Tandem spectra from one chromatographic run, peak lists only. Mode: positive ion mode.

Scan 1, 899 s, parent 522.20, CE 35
Ion m/z        Intensity [%]
245.93         5
247.03         8
271.74         5
284.43         10
288.89         15
295.64         6
297.53         11
298.58         4
306.47         18
313.86         5
316.51         3
324.83         100
342.78         44
350.57         26
359.10         5
367.94         6
391.31         19
393.25         10
417.29         5
486.24         12
487.04         24
504.12         26

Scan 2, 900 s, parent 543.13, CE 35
Ion m/z        Intensity [%]
363.17         58
381.08         100
409.07         3

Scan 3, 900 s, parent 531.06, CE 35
Ion m/z        Intensity [%]
248.88         3
276.99         23
288.96         3
306.82         31
308.99         7
336.77         14
351.06         8
369.06         23
396.89         100

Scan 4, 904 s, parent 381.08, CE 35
Ion m/z        Intensity [%]
144.06         3
200.96         100
219.01         88
233.05         5
251.17         2
260.95         5
274.88         9
291.07         12
297.27         8
308.38         2
313.97         4
319.14         11
334.89         3
337.07         19
344.90         7
362.98         72

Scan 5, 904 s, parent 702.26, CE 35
Ion m/z        Intensity [%]
340.92         63
360.32         100
493.49         89
530.38         28
683.79         97
685.23         70

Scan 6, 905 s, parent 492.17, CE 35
Ion m/z        Intensity [%]
149.89         100
289.03         5
330.23         3
345.23         4
375.41         6
393.81         5
401.93         4
424.52         6
431.12         2
446.98         4

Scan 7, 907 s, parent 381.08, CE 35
Ion m/z        Intensity [%]
200.92         80
209.90         3
212.87         4
218.96         100
242.97         3
275.12         10
277.18         2
290.87         7
305.21         2
319.00         5
321.07         3
332.05         3
335.46         9
336.89         26
345.08         9
362.98         55

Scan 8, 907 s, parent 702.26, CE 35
Ion m/z        Intensity [%]
441.78         37
521.65         23
567.19         50
569.05         100
580.09         32
685.03         69

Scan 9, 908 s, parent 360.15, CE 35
Ion m/z        Intensity [%]
115.93         11
126.91         4
127.80         13
146.94         6
156.96         7
180.03         4
180.71         11
198.19         8
214.03         4
222.93         5
234.88         7
246.13         3
257.02         9
259.45         39
264.33         11
268.92         4
270.96         44
273.11         4
277.92         12
279.37         4
285.11         5
289.03         5
289.98         37
298.02         5
298.97         5
301.53         7
307.54         10
313.80         3
314.94         5
316.87         5
319.25         10
324.97         38
325.83         98
343.17         100
343.96         70
360.51         4

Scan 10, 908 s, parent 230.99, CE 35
Ion m/z        Intensity [%]
80.65          5
86.87          5
93.91          4
102.03         9
106.22         3
111.01         14
114.14         6
125.03         3
130.85         5
132.08         5
141.01         17
141.90         11
143.15         9
145.18         16
146.84         2
151.15         10
153.19         15
157.32         8
158.19         4
159.02         17
166.09         3
167.90         7
168.94         10
171.02         5
172.19         3
182.24         6
183.85         6
184.93         100
186.93         13
190.04         12
194.84         18
203.02         6
212.09         11
213.03         47

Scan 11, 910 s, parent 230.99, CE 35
Ion m/z        Intensity [%]
80.96          6
86.23          3
120.79         4
124.89         6
127.04         13
142.02         6
143.08         25
158.64         41
168.92         22
170.80         13
175.16         19
183.03         28
183.99         7
184.92         100
186.85         7
187.90         6
188.97         4
200.98         4
212.18         26
213.02         68

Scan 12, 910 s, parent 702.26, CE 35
Ion m/z        Intensity [%]
325.24         48
491.85         83
509.03         30
580.63         44
632.22         37
657.57         51
684.26         100

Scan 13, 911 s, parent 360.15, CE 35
Ion m/z        Intensity [%]
110.06         4
144.99         9
146.04         5
159.00         3
163.48         4
173.06         6
181.23         13
187.24         7
191.12         3
197.88         2
201.17         2
211.88         3
224.07         15
227.01         16
236.87         6
246.31         4
248.06         2
259.17         5
259.92         9
271.01         13
277.95         7
288.38         3
289.87         35
295.09         2
300.68         3
307.67         16
308.30         3
315.11         4
318.83         3
320.15         4
322.12         2
325.19         70
325.87         100
332.93         7
343.04         60
343.84         80

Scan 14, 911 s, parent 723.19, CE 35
Ion m/z        Intensity [%]
244.87         55
381.24         32
400.19         40
455.06         26
531.98         45
542.32         50
624.47         57
625.13         100

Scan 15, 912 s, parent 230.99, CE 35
Ion m/z        Intensity [%]
86.07          13
110.88         29
127.27         8
138.84         13
139.98         9
140.79         11
142.24         6
142.85         14
147.13         8
152.85         5
156.15         31
161.21         9
167.79         52
168.88         33
175.19         8
183.36         17
184.94         100
188.80         9
189.90         8
202.97         54
205.01         13
210.44         26
211.90         32
212.95         95
215.95         5
216.92         15

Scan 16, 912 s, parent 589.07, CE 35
Ion m/z        Intensity [%]
276.96         12
306.89         19
319.00         4
336.88         9
366.97         26
372.94         3
390.99         12
396.99         25
408.49         6
409.11         55
425.91         6
426.98         100
543.96         5
545.07         3
570.94         6

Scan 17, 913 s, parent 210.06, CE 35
Ion m/z        Intensity [%]
174.92         7
192.84         100

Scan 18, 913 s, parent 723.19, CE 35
Ion m/z        Intensity [%]
308.79         100
625.20         38

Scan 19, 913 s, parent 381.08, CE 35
Ion m/z        Intensity [%]
170.04         3
171.84         2
179.99         4
186.33         3
189.07         3
200.28         20
200.94         37
201.96         43
209.90         3
215.94         21
217.65         3
218.97         59
220.07         39
229.89         7
242.05         3
246.88         2
253.96         15
257.99         5
259.84         4
266.19         3
275.42         5
277.22         4
285.95         6
292.02         3
298.15         2
310.32         8
319.24         4
320.29         4
322.25         3
335.91         2
337.56         8
338.20         47
345.60         14
353.75         3
363.95         100
373.68         5

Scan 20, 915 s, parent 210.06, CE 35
Ion m/z        Intensity [%]
174.93         6
192.82         100

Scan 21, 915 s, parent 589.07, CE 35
Ion m/z        Intensity [%]
276.87         11
306.43         4
307.04         20
319.08         4
336.83         9
366.97         25
372.99         3
391.01         14
396.95         21
408.05         3
409.02         61
426.94         100
544.00         5
545.12         3
570.87         6

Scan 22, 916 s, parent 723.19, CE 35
Ion m/z        Intensity [%]
381.02         49
399.43         43
574.95         100
705.24         98

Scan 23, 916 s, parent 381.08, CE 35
Ion m/z        Intensity [%]
172.07         2
173.03         3
186.06         2
200.14         10
200.90         18
201.99         43
215.85         7
217.92         5
219.03         35
219.96         32
229.85         8
241.40         2
253.01         3
264.89         2
265.81         3
275.96         6
291.74         3
302.21         7
308.33         3
319.97         7
322.03         3
337.98         14
340.14         2
346.14         12
364.03         100
375.72         3

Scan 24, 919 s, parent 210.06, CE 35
Ion m/z        Intensity [%]
174.88         6
192.85         100

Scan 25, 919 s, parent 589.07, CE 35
Ion m/z        Intensity [%]
276.93         15
306.98         23
318.88         5
336.95         9
366.93         24
372.99         3
391.01         14
396.98         23
408.41         6
409.05         58
426.07         5
426.97         100
544.07         6
545.15         5
570.90         7

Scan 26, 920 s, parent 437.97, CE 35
Ion m/z        Intensity [%]
305.01         3
333.08         6
377.00         4
393.98         32
394.99         11
402.93         10
420.87         100

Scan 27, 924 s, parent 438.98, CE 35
Ion m/z        Intensity [%]
305.08         4
314.99         2
332.94         8
376.89         5
393.95         29
394.98         13
402.91         10
420.91         100

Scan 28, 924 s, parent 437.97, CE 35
Ion m/z        Intensity [%]
393.96         100
418.96         4
419.93         4

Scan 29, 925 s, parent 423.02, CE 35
Ion m/z        Intensity [%]
230.99         12
242.88         2
254.78         5
260.99         3
316.90         8
327.00         3
343.02         2
361.07         6
376.76         2
377.59         4
386.94         2
405.02         100
406.24         5

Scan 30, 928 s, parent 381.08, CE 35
Ion m/z        Intensity [%]
188.87         2
200.87         56
218.89         73
232.96         3
251.15         2
274.95         4
305.25         3
318.76         6
334.80         3
337.05         8
341.11         4
344.94         11
362.94         100

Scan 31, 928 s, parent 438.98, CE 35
Ion m/z        Intensity [%]
304.92         3
315.04         2
332.95         8
377.03         5
393.99         18
395.07         13
402.98         10
420.91         100

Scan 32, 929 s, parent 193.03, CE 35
Ion m/z        Intensity [%]
146.86         13
156.85         4
174.78         100

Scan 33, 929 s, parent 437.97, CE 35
Ion m/z        Intensity [%]
393.94         100
419.02         3
420.03         4

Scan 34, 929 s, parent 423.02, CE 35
Ion m/z        Intensity [%]
230.92         11
261.09         4
299.05         3
316.93         4
333.09         3
361.10         9
377.02         5
387.07         4
404.95         100

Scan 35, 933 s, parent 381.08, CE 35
Ion m/z        Intensity [%]
161.87         2
179.07         7
200.96         61
218.97         100
249.15         3
251.07         4
274.98         8
276.94         3
280.19         2
297.28         3
319.03         11
320.84         2
334.67         7
335.80         4
336.94         19
344.99         5
362.93         88
363.54         3

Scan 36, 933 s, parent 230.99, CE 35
Ion m/z        Intensity [%]
98.90          18
118.97         16
125.05         43
130.18         6
133.15         56
145.06         22
146.22         9
184.96         57
186.00         7
186.62         8
189.91         8
194.04         11
202.44         38
212.21         16
213.16         100
214.17         33

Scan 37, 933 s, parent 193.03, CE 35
Ion m/z        Intensity [%]
146.84         13
156.90         4
174.85         100

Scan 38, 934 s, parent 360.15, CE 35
Ion m/z        Intensity [%]
128.92         6
129.88         2
132.75         3
139.99         3
162.99         5
186.05         8
186.87         2
205.03         3
224.99         3
230.09         5
248.85         7
252.33         3
254.72         17
259.59         8
271.12         11
272.14         3
287.32         3
290.09         3
291.36         4
307.20         2
307.95         4
310.70         4
319.37         5
325.19         7
325.87         100
335.08         8
343.27         78
344.08         42

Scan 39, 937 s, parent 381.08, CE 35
Ion m/z        Intensity [%]
200.98         92
218.99         100
247.03         3
274.82         13
277.07         3
300.89         3
319.04         17
320.87         4
335.91         4
337.06         23
345.10         21
352.77         2
362.89         78
363.54         5
364.36         4

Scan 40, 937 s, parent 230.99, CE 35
Ion m/z        Intensity [%]
120.96         14
140.94         19
149.06         14
170.89         20
175.09         41
183.14         10
185.02         5
186.94         21
199.06         12
201.04         24
201.98         17
212.33         54
213.09         100

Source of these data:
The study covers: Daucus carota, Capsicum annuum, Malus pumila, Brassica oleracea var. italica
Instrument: LTQ-FT (Thermo Fisher Scientific)
Sample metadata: tissue: root; organism: Daucus carota; isolate: KDRI2022_SE62_KP003
Study: LC-MS analysis of 15 vegetables and fruits
